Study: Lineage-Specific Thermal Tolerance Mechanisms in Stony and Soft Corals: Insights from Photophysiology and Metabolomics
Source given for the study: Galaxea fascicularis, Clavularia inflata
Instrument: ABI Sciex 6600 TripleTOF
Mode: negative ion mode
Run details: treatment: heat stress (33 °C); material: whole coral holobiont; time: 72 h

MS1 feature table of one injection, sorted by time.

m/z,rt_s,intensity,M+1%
85.001,6,6.1e5,-
112.999,7,3.1e6,-
79.030,8,4.9e6,-
109.004,9,6.0e6,-
82.030,9,2.8e6,-
87.020,10,4.5e6,-
79.030,11,5.1e6,-
112.999,11,3.1e6,-
87.020,15,4.7e6,-
350.904,20,9.2e6,-
397.920,20,9.2e6,-
412.398,20,8.2e6,-
378.914,20,8.0e6,-
338.485,20,8.0e6,-
398.919,20,7.0e6,-
398.900,20,6.7e6,-
79.030,20,6.2e6,-
376.917,20,5.9e6,-
850.774,20,5.5e6,-
402.005,20,5.2e6,-
403.003,20,5.0e6,-
379.930,20,4.7e6,-
421.890,20,4.7e6,-
584.885,20,4.7e6,-
432.880,20,4.4e6,-
399.919,20,4.4e6,-
351.902,20,4.3e6,-
852.772,20,3.7e6,-
848.778,20,3.6e6,-
299.051,20,3.1e6,-
300.049,20,2.9e6,-
597.017,20,2.9e6,-
420.892,20,2.7e6,-
331.015,20,2.1e6,-
599.014,20,2.1e6,-
349.408,20,1.8e6,-
642.177,20,9.4e6,-
296.086,20,8.6e6,-
310.101,20,8.4e6,27
720.087,20,7.5e6,-
